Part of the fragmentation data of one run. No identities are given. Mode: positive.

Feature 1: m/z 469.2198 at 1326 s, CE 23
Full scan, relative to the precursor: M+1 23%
469.220	100
95.043	4
147.104	4

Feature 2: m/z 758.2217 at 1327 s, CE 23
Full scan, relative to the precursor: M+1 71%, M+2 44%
299.062	100
429.088	66
503.107	50
415.037	46
355.071	42
281.051	37
359.028	31
239.095	22
221.085	17
149.045	14
341.019	12
225.043	11
295.104	8
202.089	6
167.055	6
758.226	5
504.108	5
213.014	4
146.828	4
644.654	4
300.061	4
415.915	4

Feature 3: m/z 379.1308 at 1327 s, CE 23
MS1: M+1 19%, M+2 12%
228.964	100
106.056	44
210.156	43
57.966	43
121.913	42
188.057	42
257.284	42
370.441	41
346.247	41

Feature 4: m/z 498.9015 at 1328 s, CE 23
475.399	100
481.373	63
202.089	35
457.393	23
228.970	21
236.949	21
201.937	19
213.770	17

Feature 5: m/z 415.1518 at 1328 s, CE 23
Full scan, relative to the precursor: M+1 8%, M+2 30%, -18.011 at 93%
119.086	100
228.960	37
202.113	32
228.973	29
207.225	27
99.951	26
256.963	26
100.060	25
277.015	24
132.863	23

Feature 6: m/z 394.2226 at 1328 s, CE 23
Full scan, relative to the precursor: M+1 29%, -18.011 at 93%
228.960	100
380.090	78
228.972	76
253.859	67
171.835	67

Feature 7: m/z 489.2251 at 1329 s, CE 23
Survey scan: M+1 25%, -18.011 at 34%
489.225	100
400.984	2
374.182	1
228.964	1
293.811	1
418.996	1
322.976	1
112.122	1
306.839	1

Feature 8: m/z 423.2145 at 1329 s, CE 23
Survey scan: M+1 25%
423.214	100
363.790	3
260.087	1
352.167	1
228.970	1
228.958	1
105.979	1
137.855	1
359.942	1
334.995	1
65.939	1
82.003	1

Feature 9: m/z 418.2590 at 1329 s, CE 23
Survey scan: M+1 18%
228.962	100
418.259	61
354.904	45
251.822	45
175.812	43
94.029	43

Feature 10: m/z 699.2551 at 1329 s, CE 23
202.090	100
239.094	60
500.786	59
265.892	55
343.684	50
128.171	50
452.998	50
225.043	50

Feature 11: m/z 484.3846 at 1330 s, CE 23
133.086	100
89.060	97
467.357	76
277.120	70
164.874	61
256.769	58
102.017	52

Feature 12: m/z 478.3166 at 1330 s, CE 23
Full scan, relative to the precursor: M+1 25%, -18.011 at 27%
228.969	100
338.095	63
263.287	61
114.135	55
52.915	54

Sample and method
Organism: Homo sapiens
Acquired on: Thermo Orbitrap Exploris 240
This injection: material: cultured fibroblast cells; strain: HFF-hTERT fibroblasts; treatment: mock infection; time: 72 hours post infection; infection status: Uninfected
Project: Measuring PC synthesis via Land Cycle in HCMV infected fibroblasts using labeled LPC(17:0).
